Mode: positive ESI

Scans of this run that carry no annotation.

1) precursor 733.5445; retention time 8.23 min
731.4723 3
733.5441 100

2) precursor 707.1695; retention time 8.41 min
165.0935 10
225.0444 11
299.0698 11
310.3095 10
339.3289 12
373.1114 10
432.0397 12
703.4902 46
704.1886 10
704.4797 22
704.5425 23
705.4814 56
705.5845 14
707.1736 100

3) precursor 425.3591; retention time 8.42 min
81.0682 3
107.0888 3
133.0994 4
139.1130 3
147.1146 4
157.1052 3
161.0969 5
175.1094 4
187.1444 2
213.1659 3
393.3505 5
411.3613 10
423.3574 2
425.3620 100

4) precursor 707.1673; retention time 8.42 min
115.0882 9
133.0802 9
167.0621 12
286.0148 11
301.0642 10
357.0613 13
422.3812 9
435.3542 10
703.4697 30
703.5052 31
704.4759 22
704.5619 15
705.4940 45
707.1699 100

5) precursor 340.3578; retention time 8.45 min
82.0728 2
88.0735 5
113.1095 2
181.1200 2
197.0801 2
211.1476 2
211.2101 2
231.0103 2
321.3177 2
338.0739 2
338.3347 5
338.3628 4
338.7202 1
340.3601 100

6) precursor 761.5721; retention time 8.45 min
133.0913 6
177.1273 10
215.1423 6
331.2384 8
403.2456 7
547.4319 7
703.4354 7
707.4637 8
758.5822 10
758.6509 7
759.5189 24
759.5917 11
759.9205 7
761.5681 100

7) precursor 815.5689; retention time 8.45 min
85.1000 9
166.1273 16
175.1316 14
255.1620 7
326.7232 8
349.2569 9
531.3699 9
795.5392 9
811.5640 11
811.8411 8
812.6021 8
813.0723 7
813.5901 9
815.5635 100

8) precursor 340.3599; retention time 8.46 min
88.0768 6
99.0440 3
134.9223 3
188.1053 3
219.1842 3
268.2723 4
276.9234 3
281.0993 4
309.2054 3
321.3217 3
322.3140 3
338.1924 5
338.3423 15
340.3567 100

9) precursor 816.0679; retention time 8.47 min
137.1048 11
411.2132 9
419.3250 7
546.3559 8
629.4783 7
679.4407 7
795.5789 8
800.5670 7
801.1680 9
812.6019 7
813.5411 12
813.5905 17
814.5505 7
816.0593 100

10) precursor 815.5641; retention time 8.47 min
117.0919 4
137.1094 6
137.1323 4
175.1297 10
427.1183 4
474.0046 4
757.1790 4
811.5375 8
811.5765 5
812.5941 6
813.0691 4
813.5092 3
813.5771 15
815.5559 100

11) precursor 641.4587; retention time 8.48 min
130.0985 5
197.1188 5
282.2829 8
302.7056 5
302.8248 6
407.3721 6
408.2520 4
580.5710 6
582.6785 4
598.1602 4
637.4534 5
638.4545 6
639.4754 10
641.4654 100

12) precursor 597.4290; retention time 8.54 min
189.1331 7
190.1627 8
211.1120 7
211.1389 6
233.1763 6
289.2135 6
310.3131 8
317.1763 11
326.2955 6
343.1931 7
384.3253 7
594.4893 7
595.4272 15
597.4359 100

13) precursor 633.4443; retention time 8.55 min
99.0833 6
135.1179 6
211.0939 9
266.1875 7
353.2563 7
368.3272 10
491.3174 10
496.8865 8
630.4651 14
631.2682 7
631.4347 24
631.4824 9
631.5162 7
633.4408 100

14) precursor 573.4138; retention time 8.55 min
108.0884 8
201.1250 5
227.2038 6
315.2292 4
317.1734 75
318.1763 24
319.1908 22
320.1899 7
411.3593 6
467.3064 4
570.3643 6
570.4622 6
571.4581 24
573.4200 100

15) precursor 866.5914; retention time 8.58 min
97.0668 9
116.0775 9
117.0926 13
197.1243 10
233.1763 18
322.2266 9
537.3608 11
575.2862 9
813.9018 9
863.5278 22
863.6007 10
863.6487 31
864.6246 24
866.5980 100

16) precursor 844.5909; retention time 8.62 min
99.0788 11
108.0837 7
175.1327 9
193.9821 5
244.1694 5
273.1902 5
291.2131 12
300.2325 6
313.0293 5
699.4850 6
841.5603 6
841.6091 7
842.5986 18
844.5807 100

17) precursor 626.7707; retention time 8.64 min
243.9379 13
245.9320 8
246.9260 11
247.9358 8
282.2828 9
290.9255 8
369.3444 8
477.0036 12
477.9914 9
541.0078 18
607.5811 14
623.0329 88
624.0316 100
625.0424 12

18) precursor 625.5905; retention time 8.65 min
245.9373 5
246.9208 3
247.9338 3
269.9376 3
393.9722 5
413.9782 3
455.9855 3
475.9930 2
477.9860 4
540.0072 10
558.0143 4
622.0285 100
623.0325 26
624.0339 4

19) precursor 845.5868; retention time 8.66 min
137.1069 5
157.1245 5
175.1312 18
262.2036 4
449.3572 6
507.3321 5
541.3725 5
841.6666 5
842.1031 9
842.6176 8
843.5622 13
843.9736 5
844.0757 22
845.5941 100

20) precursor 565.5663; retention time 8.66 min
281.2987 89
282.2768 100
283.2863 17
283.3150 21
284.2832 14
299.3042 25
300.3126 16
309.3315 24
310.3084 77
562.5720 54
563.3713 17
563.4289 38
563.5659 30
565.5699 83

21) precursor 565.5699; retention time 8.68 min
175.1347 8
281.2968 54
282.2805 86
283.2793 30
299.3070 23
309.3247 12
310.3114 90
324.8302 8
327.3424 11
525.3695 12
562.5594 68
563.4373 24
563.5637 17
565.5723 100

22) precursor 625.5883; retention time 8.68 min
245.9371 4
247.9316 3
287.9483 2
289.9423 3
331.9521 3
393.9696 4
455.9857 3
475.9936 3
477.9877 4
540.0060 11
558.0196 3
622.0291 100
623.0316 28
624.0375 4

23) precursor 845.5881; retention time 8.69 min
215.1487 4
254.1943 4
406.2528 3
445.2764 4
450.3074 4
514.3888 4
534.8795 4
644.4721 4
645.4265 6
731.4917 4
842.5895 6
843.5750 28
844.0701 16
845.5959 100

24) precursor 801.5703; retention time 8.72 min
81.0339 3
115.0741 4
250.0568 3
272.1980 3
299.1836 3
516.8527 3
635.4503 3
636.4731 3
665.4340 3
677.4523 3
797.6358 3
798.6118 4
799.1716 3
801.5706 100

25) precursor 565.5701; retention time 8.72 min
81.0292 9
193.1039 7
281.2947 29
282.2797 100
283.2829 25
299.3104 12
309.3295 20
310.3096 92
311.3121 26
327.3312 16
562.5631 27
563.5617 11
563.8691 10
565.5695 93

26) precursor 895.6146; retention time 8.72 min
91.0752 11
115.0759 12
135.0793 9
194.1186 13
204.1496 14
390.8672 10
475.2870 10
491.6650 10
595.4138 10
726.1465 10
892.5598 12
893.5322 10
893.6469 12
895.6180 100

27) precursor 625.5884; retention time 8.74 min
243.9418 2
245.9388 3
247.9325 3
267.9406 2
331.9536 3
393.9715 3
455.9861 2
475.9913 2
477.9900 3
540.0048 10
558.0171 4
622.0286 100
623.0310 25
624.0359 4

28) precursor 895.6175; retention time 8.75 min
171.0956 9
171.1192 11
233.1774 9
262.2004 10
302.1624 9
668.4912 13
741.5342 9
859.7462 9
891.6057 10
892.6158 18
893.1348 11
893.5752 16
893.6679 13
895.6115 100

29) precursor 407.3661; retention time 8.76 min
121.1000 16
159.1120 13
161.1240 20
163.1451 11
191.1759 15
203.1799 40
217.1949 17
257.2283 11
269.2260 14
337.2848 10
338.2949 9
350.2081 9
405.1917 14
407.3701 100

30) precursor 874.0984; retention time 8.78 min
101.0764 15
143.0306 15
206.1390 15
233.1743 24
247.1579 17
331.2210 17
359.1517 15
409.2672 15
554.3708 17
590.0807 21
844.1063 17
870.6344 17
871.6448 21
874.1068 100

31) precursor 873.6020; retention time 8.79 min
108.0946 7
166.1286 7
215.1629 11
233.1790 15
253.1989 7
291.2086 7
319.1064 8
331.7426 7
403.2337 8
869.2453 10
869.5568 9
869.6315 12
872.0683 7
873.6036 100

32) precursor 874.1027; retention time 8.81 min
115.0726 8
233.1741 6
364.2576 5
487.3200 6
731.0966 5
735.4851 8
869.8624 5
870.5687 5
870.6097 6
871.1128 5
871.5851 5
871.6610 6
872.5826 11
874.1058 100

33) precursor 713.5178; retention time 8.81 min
117.0864 4
119.0107 4
181.0837 4
181.1134 5
185.1152 4
215.1537 4
217.1813 5
350.2989 5
402.2113 4
525.8541 4
572.8446 5
711.4812 8
711.5472 5
713.5153 100

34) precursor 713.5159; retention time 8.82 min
117.1016 4
137.1369 3
158.0907 3
166.0861 3
175.1342 3
239.1379 3
262.8411 4
266.1941 3
404.9707 3
413.3125 4
429.2622 3
711.4587 3
711.5339 6
713.5206 100

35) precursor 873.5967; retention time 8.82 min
117.0938 7
173.1332 5
204.1582 8
206.8897 5
311.2991 5
365.7723 8
389.2779 5
447.2880 6
503.3205 5
613.3942 6
833.0699 5
871.4927 5
871.6111 17
873.6003 100

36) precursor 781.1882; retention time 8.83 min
223.0696 8
267.1698 7
299.0610 12
357.0742 11
371.0922 9
373.1087 7
446.1166 13
449.1151 8
777.5976 8
778.5557 8
778.6178 15
779.5599 17
779.6040 11
781.1912 100

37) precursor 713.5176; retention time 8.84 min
117.0900 12
183.0807 5
273.1918 6
350.3325 7
428.2986 6
436.2748 5
485.3614 6
513.3873 5
628.4078 5
651.4310 5
654.1071 4
711.4819 6
711.5268 5
713.5200 100

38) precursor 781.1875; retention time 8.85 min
117.0913 12
118.1005 9
184.9162 9
282.0602 9
353.2272 16
356.0726 13
373.0963 12
446.1236 15
733.2501 12
777.5738 11
778.5879 10
778.6786 10
779.5325 11
781.1873 100

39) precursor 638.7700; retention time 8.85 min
108.0838 59
158.1298 45
175.1315 41
207.1367 40
253.8411 34
282.2772 66
283.2891 36
355.2771 36
445.2843 35
449.8159 34
505.3402 48
603.6364 34
635.4721 67
638.7625 100

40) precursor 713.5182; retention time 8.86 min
234.1775 8
254.1322 5
278.1609 5
302.2245 5
386.2750 7
409.2691 4
411.2784 5
432.2575 5
505.3370 8
539.8590 5
709.6052 5
711.1464 6
711.5427 7
713.5162 100

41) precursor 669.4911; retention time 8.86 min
117.0873 3
137.0997 4
186.1249 3
227.1760 3
237.2175 4
284.7934 3
387.2189 4
410.1240 3
411.1360 4
469.3132 4
481.9689 4
626.0903 4
667.4837 6
669.4896 100

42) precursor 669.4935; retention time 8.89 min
130.0925 5
176.1484 7
217.0141 9
238.8172 6
331.7342 5
339.8822 6
401.2605 5
414.3882 6
666.4353 9
666.6867 6
667.3970 7
667.4649 5
667.5138 6
669.4914 100

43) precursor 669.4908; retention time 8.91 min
119.0856 5
289.1339 5
363.1999 4
467.3207 5
492.6591 5
503.4470 4
519.3163 4
627.4157 4
649.5619 4
650.4731 5
667.4211 6
667.5178 8
667.7853 4
669.4974 100

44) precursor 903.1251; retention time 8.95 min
143.1004 10
175.1345 15
195.1521 8
233.1697 9
257.1525 9
335.1784 8
612.0488 8
853.5217 8
858.3427 9
899.6643 20
900.6546 18
901.3346 8
901.4987 9
903.1320 100

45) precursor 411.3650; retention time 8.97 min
131.0828 7
141.0518 7
145.1004 7
157.0928 7
163.1129 7
173.1326 15
193.1988 7
197.1196 8
219.1449 7
290.1983 7
297.2599 8
409.2664 9
409.3872 7
411.3645 100

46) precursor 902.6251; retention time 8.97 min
82.0723 6
173.0844 6
175.1245 6
176.1382 7
192.0736 6
198.0200 6
264.1837 6
285.0580 7
291.0771 5
291.2152 7
452.7324 6
872.2548 7
899.6581 8
902.6285 100

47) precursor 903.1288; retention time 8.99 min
87.0446 51
108.0855 56
116.0761 48
117.0896 65
153.1269 52
283.1580 44
563.3680 51
823.5599 51
849.6227 51
899.1434 48
900.0845 59
900.6212 64
901.5006 48
901.6124 100

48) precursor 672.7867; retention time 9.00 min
115.0734 16
137.1090 22
159.1298 11
186.1214 10
267.1914 11
272.1771 11
391.2502 11
467.8199 13
527.3976 11
620.0540 11
669.4892 48
669.7377 10
670.5076 20
672.7913 100

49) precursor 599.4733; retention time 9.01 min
130.1016 5
133.0960 4
155.0830 4
227.8115 4
228.1445 7
235.1968 4
247.1331 4
251.1816 4
267.1754 5
317.1650 16
318.1775 4
371.2472 4
411.3614 100
412.3700 26

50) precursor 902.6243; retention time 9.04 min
273.1893 9
552.6333 8
559.7256 8
670.9772 8
880.2697 12
898.3053 8
898.6157 8
899.0870 9
899.1284 10
899.5952 10
900.1499 8
900.2557 8
900.6434 8
902.6260 100

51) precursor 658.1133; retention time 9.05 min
117.0939 11
137.0984 8
195.1473 11
233.1775 8
243.1597 8
304.2056 8
401.2303 31
403.2481 32
619.4099 10
654.4829 11
654.5448 9
655.4453 9
656.5470 8
658.1097 100

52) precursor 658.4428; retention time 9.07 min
89.0703 12
108.0837 9
177.1134 9
185.1142 10
371.7654 9
384.7436 11
394.2576 9
401.2335 15
403.2444 18
404.2514 11
583.4019 9
654.4531 10
655.4990 14
658.4443 100

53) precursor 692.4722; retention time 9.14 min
166.1242 14
190.9025 12
191.9070 11
195.8095 12
215.1510 16
233.2053 10
290.8387 11
313.1952 10
412.1946 11
505.3169 10
652.9233 10
689.5075 28
690.4785 18
692.4649 100

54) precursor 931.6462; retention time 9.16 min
163.1348 9
209.1257 12
313.2491 9
339.2333 9
349.2863 9
405.2317 9
887.6254 13
927.6385 15
928.7486 10
929.1084 9
929.1722 11
929.6644 13
930.1390 11
931.6358 100

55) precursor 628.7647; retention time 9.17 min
100.0908 8
117.0870 7
140.0334 8
157.1200 11
185.1186 8
191.9020 11
208.9089 8
215.1537 12
224.1704 9
233.1634 11
259.8494 7
264.1740 8
626.8987 8
628.7571 100

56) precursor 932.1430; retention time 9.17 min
108.0856 10
189.1545 10
233.9557 7
288.6848 6
317.2059 7
352.0541 7
367.1807 8
377.2063 7
852.0622 8
880.5844 7
911.6326 8
913.6650 7
930.6080 8
932.1463 100

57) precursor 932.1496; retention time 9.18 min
102.0999 9
150.0763 7
157.1159 8
284.2709 8
373.2557 9
491.1055 9
570.4009 8
592.2812 9
802.8339 8
845.5724 8
881.2700 8
929.6769 16
930.6282 14
932.1485 100

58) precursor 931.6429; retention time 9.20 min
117.0213 10
278.1884 14
325.2192 16
349.2614 10
359.2101 11
415.8492 12
426.2620 14
532.4116 11
582.4391 14
611.4153 12
615.4207 11
896.7176 10
902.6265 12
931.6344 100

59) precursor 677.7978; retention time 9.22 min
108.0911 40
117.0900 19
175.1232 19
176.9910 16
199.1701 17
280.2661 18
317.2311 19
505.3344 19
582.4559 20
660.6248 16
675.4651 27
675.5111 35
675.6138 31
677.7944 100

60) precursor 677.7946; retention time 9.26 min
175.1295 18
204.1452 14
233.1768 25
282.2872 15
361.2063 15
451.2902 13
454.4165 14
674.9665 26
675.4498 39
675.4992 23
675.5721 16
675.6243 30
675.8127 14
677.7971 100

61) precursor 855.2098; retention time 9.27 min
145.0933 23
225.0416 28
226.0476 23
287.0123 22
303.0087 28
355.0638 46
356.0562 31
357.0598 28
371.0931 29
536.1039 24
851.9304 30
851.9599 38
853.6169 26
855.2001 100

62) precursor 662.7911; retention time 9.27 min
175.1297 38
281.8487 42
293.1955 39
323.1507 48
336.9749 40
389.2530 68
439.2112 69
472.7870 39
551.3210 50
627.5479 39
659.4716 58
660.4770 51
660.7490 41
662.7853 100

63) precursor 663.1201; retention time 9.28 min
97.0362 16
99.0807 18
101.0970 25
117.0911 23
125.0829 19
130.0982 16
195.8035 26
233.1738 17
248.1623 23
253.2615 16
439.1964 16
519.3154 16
659.4617 24
663.1116 100

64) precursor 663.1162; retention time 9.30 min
157.1240 15
167.1293 10
175.1322 9
195.1510 14
264.1701 10
279.1944 9
336.7265 10
383.1461 9
435.2178 11
516.3437 9
531.3772 9
619.4342 10
622.0420 9
663.1174 100

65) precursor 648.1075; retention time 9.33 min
101.0623 8
117.0909 14
137.1042 12
143.0475 8
154.1004 20
171.1222 13
175.1355 9
221.1584 10
294.2040 9
311.9591 10
409.3560 30
566.0358 10
645.9342 8
648.1061 100

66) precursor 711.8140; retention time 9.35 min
117.0937 10
118.0950 9
137.1064 8
175.1356 10
177.0580 9
195.1468 9
309.2278 8
401.2339 9
653.4484 15
694.9149 9
708.5125 10
709.5431 18
709.6119 14
711.8185 100

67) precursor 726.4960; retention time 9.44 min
187.0977 10
188.1419 7
283.2708 32
445.2500 7
468.6936 7
483.3705 12
557.9811 7
685.4433 10
686.4434 6
723.2831 8
723.5267 7
723.6068 8
724.5208 11
726.4941 100

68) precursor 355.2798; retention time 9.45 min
111.1165 5
187.1465 6
206.0415 5
221.1103 4
279.1129 5
279.1685 6
295.1559 5
299.1708 5
353.2299 4
353.2623 10
353.3533 20
355.2827 100

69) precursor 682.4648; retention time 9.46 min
173.1117 6
215.1501 7
224.1783 12
247.8318 6
389.3000 6
422.2229 7
516.2467 6
564.3948 8
583.6608 9
665.6652 6
679.6538 8
680.7148 9
680.8257 6
682.4638 100

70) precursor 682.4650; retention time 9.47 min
103.0708 10
108.0848 13
172.1165 10
229.1393 12
283.2739 10
318.2177 10
325.2185 10
401.2352 17
678.1673 27
679.5341 11
679.5781 11
679.6385 20
680.1870 12
682.4634 100

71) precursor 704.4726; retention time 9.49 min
115.0753 55
117.0742 52
137.1066 80
208.1502 54
233.1183 48
283.2651 71
284.2669 62
413.7746 42
511.3097 54
621.4129 45
701.4670 59
701.5372 64
702.4749 55
702.5225 100

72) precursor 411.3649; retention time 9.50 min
85.1050 3
95.0866 3
97.1019 3
107.0867 3
145.0954 5
147.1140 3
153.1579 3
159.1165 3
173.1145 3
177.1589 3
257.2221 3
409.2023 4
409.2542 3
411.3618 100

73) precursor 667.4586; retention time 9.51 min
146.1109 17
166.1276 45
175.1255 21
233.1749 30
253.8475 34
330.8897 20
357.1734 17
362.2480 17
629.3918 18
638.0491 19
665.4645 19
665.5807 33
665.9489 79
667.4511 100

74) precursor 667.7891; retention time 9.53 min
117.0879 23
157.1253 13
247.8402 8
254.1794 7
284.8091 8
409.2852 9
445.2834 12
505.3232 9
525.8522 7
665.5683 35
665.7940 11
665.9506 11
666.2034 15
667.7891 100

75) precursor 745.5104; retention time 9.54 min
137.1029 28
195.1487 50
247.0976 35
247.8253 34
396.9553 36
403.2764 32
517.8389 36
651.5956 29
660.9608 42
691.4794 36
706.4320 32
712.2713 29
731.8395 29
745.5030 100

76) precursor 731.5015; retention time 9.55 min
101.0933 31
113.0548 30
137.1069 27
233.1777 29
286.8422 32
349.8971 26
411.4062 23
437.3335 23
538.3586 27
717.9119 32
727.9968 39
729.4741 32
729.5245 35
731.4962 100

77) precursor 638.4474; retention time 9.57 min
175.1447 9
191.0291 8
248.1812 7
268.9436 8
281.1017 7
283.1389 8
299.0977 8
302.9596 7
304.9652 7
383.2769 7
635.5573 16
635.9391 9
636.5718 7
638.4440 100

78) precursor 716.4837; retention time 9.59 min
89.0632 9
135.0468 9
253.8492 9
264.1843 8
283.2635 10
335.8901 9
367.0429 12
496.2735 8
514.8628 9
712.3934 11
714.4645 12
714.5065 14
714.5349 16
716.4846 100

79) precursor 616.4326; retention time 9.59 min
243.9366 49
245.9391 71
287.9443 45
289.9436 74
309.9526 54
329.9568 50
331.9560 47
349.9633 43
351.9619 100
393.9699 72
455.9937 45
540.0084 99
558.0139 69
616.4379 89

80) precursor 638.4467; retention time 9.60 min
80.9477 5
113.0333 7
203.0536 8
209.0801 8
229.0214 9
265.1639 6
283.2588 9
327.1693 6
409.0158 6
569.3843 10
617.5502 6
635.4768 6
635.9745 8
638.4467 100

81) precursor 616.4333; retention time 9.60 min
243.9404 51
245.9396 98
247.9320 82
267.9409 48
269.9367 42
287.9467 58
289.9421 44
329.9562 72
331.9542 65
393.9710 92
413.9762 45
540.0098 92
558.0162 58
616.4381 100

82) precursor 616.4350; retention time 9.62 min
229.9222 33
243.9389 47
245.9338 43
246.9194 33
248.9179 35
269.9362 40
274.9345 33
287.9449 37
331.9548 30
393.9711 56
477.9878 46
540.0022 100
558.0145 50
616.4334 86

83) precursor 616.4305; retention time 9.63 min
243.9384 45
245.9429 43
285.9492 32
287.9468 36
289.9456 41
290.9294 39
311.9441 33
331.9542 32
333.9530 38
393.9678 47
455.9859 30
477.9874 50
540.0056 65
616.4363 100

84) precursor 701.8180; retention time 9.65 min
108.0853 16
151.0773 8
166.1289 10
206.8974 9
247.8152 10
397.9301 10
563.3749 13
573.4136 9
698.5593 9
698.9980 10
699.5082 11
699.5792 12
700.1419 9
701.8129 100

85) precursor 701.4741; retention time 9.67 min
87.0506 8
99.0763 7
157.0973 10
193.0591 7
281.1787 10
305.8758 7
380.2555 9
407.2996 9
414.9130 7
499.3672 9
667.4688 9
667.5381 9
699.0048 15
701.4749 100

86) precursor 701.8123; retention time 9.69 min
121.1028 9
137.1079 9
175.1320 12
209.0786 8
235.1565 8
300.7357 8
307.1606 8
322.2168 10
432.7111 10
449.3027 9
627.4520 11
699.4952 10
699.5447 10
701.8070 100

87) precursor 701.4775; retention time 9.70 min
113.0666 6
115.0768 8
195.8052 9
228.1477 7
291.2188 6
365.7466 7
447.3014 9
469.2974 6
506.6020 7
535.2996 6
635.2346 6
698.4710 9
698.5514 8
701.4832 100

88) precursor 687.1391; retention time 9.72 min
137.1037 9
166.1288 9
206.1353 8
233.1727 12
264.1852 9
387.2416 9
408.3058 8
441.2981 9
496.8388 8
683.4653 11
683.5552 8
684.6158 12
685.4368 27
687.1392 100

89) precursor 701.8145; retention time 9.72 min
101.0580 7
137.0531 10
146.9763 7
173.0739 7
322.8923 7
365.1101 7
433.7873 8
467.3021 10
467.8037 8
545.0515 8
677.5376 7
699.5964 12
699.9045 10
701.8085 100

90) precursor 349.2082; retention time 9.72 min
107.0838 61
113.0588 86
181.0822 71
189.0789 57
229.0285 64
236.9267 79
259.2682 57
281.9030 57
314.1859 100
347.1690 61

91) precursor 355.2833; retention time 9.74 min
103.0668 3
135.0802 5
188.9281 4
249.1672 7
353.1929 4
353.2238 3
353.3533 7
355.2820 100
